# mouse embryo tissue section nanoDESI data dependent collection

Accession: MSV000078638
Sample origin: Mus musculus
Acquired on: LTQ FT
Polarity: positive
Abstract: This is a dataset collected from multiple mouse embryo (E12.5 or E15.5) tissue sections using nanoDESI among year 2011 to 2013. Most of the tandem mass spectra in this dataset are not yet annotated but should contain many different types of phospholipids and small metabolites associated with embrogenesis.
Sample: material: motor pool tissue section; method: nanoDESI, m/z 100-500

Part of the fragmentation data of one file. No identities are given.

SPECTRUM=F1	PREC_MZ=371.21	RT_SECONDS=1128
#m/z,intensità
201.888,30.8
223.902,58.4
283.083,19.2
285.035,22.9
288.060,43.2
302.135,62.9
309.137,17.9
310.173,36.5
311.006,44.3
312.133,35.6
313.151,45.8
325.214,20.2
326.199,33.0
327.089,36.5
329.308,60.8
334.113,33.8
335.112,38.0
338.190,33.8
339.242,100.0
352.199,90.1
353.145,90.6
354.130,19.4

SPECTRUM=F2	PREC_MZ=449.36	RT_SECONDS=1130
#m/z,intensità
199.104,13.2
215.064,7.6
243.117,4.3
335.204,5.4
337.176,100.0
338.154,14.6
349.237,4.6
361.127,5.9
377.192,4.9
381.160,6.5
388.144,6.9
389.201,20.0
390.257,12.3
391.211,24.8
402.194,7.0
403.214,7.0
404.149,5.3
405.267,4.7
417.351,9.1
430.157,10.3
431.267,22.6
432.387,5.7

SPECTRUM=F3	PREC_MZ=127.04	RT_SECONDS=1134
#m/z,intensità
71.030,2.1
81.082,7.2
82.078,3.9
83.108,3.8
84.039,28.7
85.069,12.3
95.021,13.6
98.068,2.3
107.953,21.9
108.995,100.0
110.015,3.2

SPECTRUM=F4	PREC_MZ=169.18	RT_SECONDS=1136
#m/z,intensità
69.003,13.3
81.114,2.8
95.105,7.5
109.096,8.6
123.024,19.4
124.038,2.4
125.023,3.1
126.130,2.9
127.136,2.5
136.009,10.6
137.024,8.7
150.024,8.0
151.030,100.0
151.995,99.2
153.155,7.7

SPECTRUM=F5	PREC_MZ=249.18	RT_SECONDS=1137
#m/z,intensità
98.895,18.8
112.889,32.8
136.061,9.1
150.054,9.7
161.090,17.2
165.054,8.8
165.982,31.2
166.963,9.3
180.037,9.8
180.969,95.6
188.085,14.7
189.168,8.9
190.978,100.0
192.098,11.8
203.177,21.1
205.105,19.8
212.957,19.4
216.072,16.9
217.045,10.3
230.178,38.6
231.066,77.0
232.147,8.4

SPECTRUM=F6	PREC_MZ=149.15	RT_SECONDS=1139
#m/z,intensità
68.982,2.2
105.103,3.2
119.919,18.7
130.064,7.7
130.932,100.0
132.062,5.0

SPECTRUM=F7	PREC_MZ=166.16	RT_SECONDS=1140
#m/z,intensità
80.994,3.1
82.917,6.3
120.050,6.9
120.980,5.8
122.107,4.0
123.138,2.5
129.899,3.3
134.987,2.5
135.992,3.9
144.127,2.8
145.180,6.9
147.119,2.7
148.082,4.6
152.179,2.3
153.921,100.0

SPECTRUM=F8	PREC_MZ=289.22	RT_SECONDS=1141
#m/z,intensità
123.980,20.7
170.071,18.8
175.948,12.4
191.112,20.8
199.053,7.8
203.077,12.3
206.038,15.3
213.011,8.2
214.002,11.8
220.070,21.2
229.171,16.4
229.956,100.0
231.979,10.3
243.113,13.4
245.110,14.7
245.956,12.9
256.162,16.2
257.223,8.4
262.223,9.9
270.123,30.1
271.132,37.5
271.992,10.2

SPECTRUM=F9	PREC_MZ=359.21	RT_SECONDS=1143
#m/z,intensità
213.060,18.1
239.946,16.0
260.898,14.6
271.110,23.4
276.010,21.5
276.886,25.6
284.152,14.2
290.079,10.8
290.953,11.6
297.277,13.8
299.010,34.6
300.141,16.4
301.093,38.6
313.154,72.3
314.108,21.5
315.237,25.9
323.084,31.8
326.237,11.3
327.265,24.1
340.149,34.7
341.153,100.0
342.108,19.0

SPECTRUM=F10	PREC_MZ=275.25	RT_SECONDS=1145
#m/z,intensità
133.992,10.5
154.095,18.3
177.149,22.6
180.990,14.9
186.086,13.1
187.133,14.1
192.047,100.0
200.160,16.9
201.935,16.6
205.966,28.0
207.041,10.4
213.011,22.6
214.013,68.7
215.080,34.9
216.050,69.8
217.076,39.6
230.002,10.6
231.137,79.6
242.168,24.2
256.076,80.2
257.040,33.5
258.005,10.6

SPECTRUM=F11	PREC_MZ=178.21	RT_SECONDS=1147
#m/z,intensità
63.056,12.3
81.089,3.8
100.140,27.6
120.102,11.5
121.154,10.7
122.133,6.9
132.976,35.4
134.083,8.0
135.093,7.8
136.131,3.9
141.951,3.9
147.052,4.1
148.151,3.3
148.934,9.7
150.097,6.4
156.939,4.9
159.005,50.3
159.946,100.0
160.928,71.6
162.113,11.8
166.002,6.6
168.965,4.0

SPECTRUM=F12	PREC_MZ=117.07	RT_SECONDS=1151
#m/z,intensità
57.072,4.0
58.090,46.3
70.043,64.2
81.016,5.1
84.103,37.0
89.078,3.7
98.121,55.8
99.012,19.3
100.111,39.5
106.011,100.0

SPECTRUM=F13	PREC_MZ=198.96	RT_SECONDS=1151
#m/z,intensità
80.998,7.6
112.874,100.0
114.931,42.7
116.928,24.7
123.112,9.0
124.102,8.2
125.124,12.4
127.170,22.7
130.995,13.2
138.105,17.6
138.970,65.8
152.176,8.9
153.166,9.0
153.936,37.0
155.095,21.2
157.051,14.5
166.059,18.4
167.021,79.5
171.135,7.3
174.972,14.4
180.079,28.4
181.070,54.9

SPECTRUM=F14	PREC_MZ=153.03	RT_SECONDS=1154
#m/z,intensità
64.086,20.2
69.061,61.1
72.099,5.2
85.012,2.3
89.098,16.1
107.089,3.0
108.123,5.2
109.014,100.0
110.105,7.5
111.069,70.5
119.977,34.4
121.078,11.8
122.122,4.0
124.113,3.7
126.000,3.0
134.078,17.2
135.122,76.9
138.128,15.6
146.878,10.2
149.083,2.5

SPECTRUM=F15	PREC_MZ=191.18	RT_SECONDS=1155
#m/z,intensità
108.106,5.5
112.877,14.6
114.873,81.0
116.853,25.7
119.085,2.2
122.868,42.7
130.049,10.8
133.150,5.5
144.187,3.2
145.026,12.0
146.075,20.9
147.026,8.9
148.102,2.4
150.065,14.0
154.907,12.7
155.892,4.5
158.128,5.2
172.061,5.1
173.024,100.0
173.987,89.9
175.045,15.7
179.003,2.1

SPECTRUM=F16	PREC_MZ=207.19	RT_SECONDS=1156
#m/z,intensità
69.103,6.1
81.043,3.5
86.093,3.9
108.998,2.5
122.019,3.4
122.970,19.6
124.029,6.4
125.027,4.7
139.090,12.5
146.936,100.0
147.992,7.5
148.989,2.0
161.109,2.2
162.005,2.5
163.212,7.1
164.957,3.3
165.974,7.8
175.005,8.1
188.096,5.2
189.020,19.0
189.907,32.0
191.004,3.7

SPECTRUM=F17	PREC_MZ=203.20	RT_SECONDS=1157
#m/z,intensità
129.078,100.0
140.837,19.6
142.926,6.4
158.141,5.1
159.054,20.1
171.048,3.7
183.949,9.3
185.033,4.6

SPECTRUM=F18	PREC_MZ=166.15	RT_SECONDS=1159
#m/z,intensità
83.026,3.8
100.081,2.1
120.125,30.5
120.945,4.8
122.063,4.7
123.110,2.1
136.004,5.3
145.037,6.0
147.017,2.2
148.151,6.0
149.072,3.3
153.805,100.0

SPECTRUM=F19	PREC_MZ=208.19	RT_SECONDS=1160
#m/z,intensità
81.009,5.4
122.925,19.3
124.020,4.2
125.016,8.7
133.901,3.5
139.070,9.9
139.910,15.9
146.993,7.5
148.055,7.3
148.994,5.4
150.082,42.9
163.129,11.5
163.959,5.6
165.964,17.7
172.203,5.7
173.010,4.3
175.079,8.0
188.978,16.3
189.916,100.0
191.093,33.5
192.081,15.4
195.803,4.3

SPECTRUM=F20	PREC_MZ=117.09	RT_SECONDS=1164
#m/z,intensità
70.041,95.8
71.077,3.4
74.091,4.6
80.917,4.8
97.043,2.6
98.062,100.0
99.055,15.8
100.078,51.1
105.975,87.7

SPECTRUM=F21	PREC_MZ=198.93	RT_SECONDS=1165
#m/z,intensità
111.113,5.2
112.895,63.0
116.880,12.7
122.071,5.5
123.059,6.0
124.011,6.8
131.011,15.6
138.134,15.8
139.056,100.0
140.055,5.2
152.033,6.9
153.159,6.0
153.996,39.3
155.105,9.8
157.113,9.3
163.053,9.4
166.087,13.9
167.081,29.2
170.171,3.8
171.212,4.8
180.110,18.9
181.069,40.2

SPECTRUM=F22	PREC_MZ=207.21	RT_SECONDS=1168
#m/z,intensità
69.083,3.1
81.078,2.7
122.879,11.3
123.966,3.9
124.929,4.2
138.928,5.7
146.940,100.0
147.846,4.0
161.941,4.0
163.097,10.3
165.995,11.1
175.055,2.8
187.980,3.8
188.932,14.1
189.968,27.2
191.050,2.3

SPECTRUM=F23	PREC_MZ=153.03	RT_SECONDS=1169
#m/z,intensità
69.006,42.3
69.985,5.4
89.075,28.8
90.005,2.2
94.909,100.0
96.013,2.4
108.065,4.9
108.894,69.5
111.067,44.0
117.070,7.4
120.072,18.5
121.052,5.2
125.051,3.6
134.168,20.5
135.080,54.5
136.163,8.6
138.084,13.7
141.186,8.6
147.016,24.7

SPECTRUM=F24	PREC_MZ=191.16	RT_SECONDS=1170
#m/z,intensità
96.982,2.7
112.842,16.1
114.852,100.0
116.845,26.6
122.893,31.5
130.127,13.5
131.116,3.9
144.117,6.7
145.058,19.3
146.032,12.7
147.068,8.2
150.022,11.1
154.036,4.6
159.038,3.3
172.038,9.9
173.004,85.2
174.034,38.3
175.023,9.1
179.214,3.3

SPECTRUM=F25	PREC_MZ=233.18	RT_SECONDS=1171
#m/z,intensità
85.011,24.6
95.059,19.0
96.957,27.8
112.939,22.1
137.047,10.3
150.070,21.6
150.920,80.9
154.069,9.5
164.939,15.8
171.065,8.3
172.990,61.1
175.119,10.3
187.140,12.1
188.094,16.9
189.168,21.3
190.087,11.3
196.848,100.0
200.034,21.5
201.126,20.1
214.032,15.6
215.020,86.8
216.202,13.8

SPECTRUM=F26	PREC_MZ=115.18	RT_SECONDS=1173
#m/z,intensità
86.078,31.2
87.092,8.0
96.005,100.0
97.089,86.0
98.034,8.0

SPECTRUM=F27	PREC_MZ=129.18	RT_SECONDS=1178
#m/z,intensità
87.051,2.5
101.110,4.1
110.120,4.2
111.086,11.6
112.046,100.0
117.127,6.7
118.075,6.8
125.859,2.4

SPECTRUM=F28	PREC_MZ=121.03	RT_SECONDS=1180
#m/z,intensità
74.195,18.0
78.096,13.8
93.172,13.4
102.159,100.0
103.041,26.2
105.125,17.7
115.500,8.2

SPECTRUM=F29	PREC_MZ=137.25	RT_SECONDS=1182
#m/z,intensità
78.981,100.0
91.091,21.5
92.091,4.5
93.033,57.3
95.126,35.3
107.091,4.5
109.909,4.8
118.091,5.9
119.042,25.9
120.987,47.7
124.091,5.5
126.142,12.9

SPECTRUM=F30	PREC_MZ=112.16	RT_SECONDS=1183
#m/z,intensità
83.050,81.9
94.040,29.3
98.038,29.4
100.087,100.0

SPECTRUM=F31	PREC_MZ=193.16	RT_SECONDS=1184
#m/z,intensità
63.023,2.4
123.913,19.4
124.964,4.3
133.092,3.5
133.997,6.3
135.048,19.5
148.024,3.2
149.026,4.1
150.060,8.1
157.006,2.5
161.077,2.8
173.979,100.0
174.983,27.0
175.955,6.1
180.146,2.0

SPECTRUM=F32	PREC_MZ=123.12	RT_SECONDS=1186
#m/z,intensità
78.994,12.6
81.051,2.5
95.125,11.1
103.976,100.0
104.924,6.9
110.876,4.4

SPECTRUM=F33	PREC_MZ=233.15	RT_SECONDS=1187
#m/z,intensità
83.014,15.0
85.102,9.2
96.879,96.5
112.981,8.7
114.922,21.8
137.077,7.6
149.953,22.0
151.022,100.0
153.900,8.1
164.021,15.6
165.056,37.3
173.109,27.5
175.134,11.7
189.175,16.0
190.985,9.9
196.829,86.5
200.061,9.6
201.086,16.0
205.007,8.1
214.099,16.5
215.102,45.3
216.170,11.0

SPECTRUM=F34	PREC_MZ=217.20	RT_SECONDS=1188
#m/z,intensità
80.957,17.5
98.943,6.1
114.913,7.0
129.024,10.2
134.020,6.2
134.908,20.3
141.093,3.1
145.095,3.1
149.002,4.2
156.861,100.0
159.106,4.6
172.123,5.3
173.099,10.1
174.992,5.6
180.971,63.9
184.055,5.1
185.012,9.6
188.083,4.4
188.907,3.2
198.068,23.3
198.991,33.8
200.152,10.1

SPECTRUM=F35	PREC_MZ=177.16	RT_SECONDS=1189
#m/z,intensità
95.099,2.7
107.952,38.9
116.114,3.5
117.074,13.3
119.091,2.4
120.993,6.7
130.140,3.6
131.167,7.4
132.057,49.1
133.000,7.5
134.003,100.0
135.072,7.5
141.122,8.3
148.093,4.9
148.979,40.6
158.039,54.4
159.000,66.6
159.920,62.5
161.039,15.2
164.171,5.6
167.093,2.2

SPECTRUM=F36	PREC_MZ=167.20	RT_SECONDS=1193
#m/z,intensità
69.037,29.4
74.094,3.7
75.030,6.7
94.093,8.1
100.103,49.7
101.120,5.9
107.115,4.1
109.083,8.3
118.144,5.2
120.069,96.7
121.071,15.9
122.069,41.1
123.032,11.2
124.109,3.4
130.939,3.6
134.967,100.0
135.910,36.6
138.170,4.6
139.020,13.6
147.942,11.9
149.088,23.5
150.149,3.8

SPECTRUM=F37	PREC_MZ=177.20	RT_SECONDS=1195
#m/z,intensità
60.086,10.0
61.038,4.7
108.018,7.8
116.096,2.2
117.133,13.2
118.070,4.9
121.131,4.9
122.104,2.5
130.140,6.2
131.108,8.0
131.960,94.1
133.108,11.4
133.971,100.0
135.064,4.8
149.069,16.3
157.994,52.1
159.033,81.0
159.959,78.3
161.029,17.3

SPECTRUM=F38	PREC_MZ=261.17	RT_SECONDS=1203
#m/z,intensità
85.106,6.7
112.963,3.8
140.164,3.5
145.142,10.4
150.044,3.4
157.130,3.4
165.047,3.4
168.054,10.3
185.994,4.5
196.962,4.9
199.023,26.2
200.170,5.1
200.883,100.0
202.032,17.6
203.035,13.5
215.039,3.5
216.115,4.9
224.119,7.9
229.079,7.5
242.153,29.3
243.181,11.8
244.245,5.8

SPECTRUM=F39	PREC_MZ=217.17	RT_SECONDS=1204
#m/z,intensità
69.092,5.5
85.050,2.2
129.139,2.2
142.182,5.2
147.146,2.4
154.195,2.2
155.184,4.6
156.839,81.7
158.190,2.3
172.156,4.7
173.104,6.2
175.069,3.2
180.998,8.2
184.192,7.9
185.087,6.7
186.150,3.0
188.159,4.8
198.075,100.0
199.095,53.2
200.081,16.3
206.095,9.2

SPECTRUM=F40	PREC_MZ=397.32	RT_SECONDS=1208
#m/z,intensità
202.034,8.7
207.065,48.7
217.023,12.2
225.173,10.6
235.946,38.7
237.179,13.7
281.127,11.0
283.186,13.4
309.204,22.1
323.250,23.4
334.949,9.6
337.096,56.9
338.015,100.0
339.142,57.9
340.298,11.0
351.223,10.4
353.148,16.8
361.172,14.5
365.238,24.9
378.203,24.4
379.167,65.3
380.173,35.2
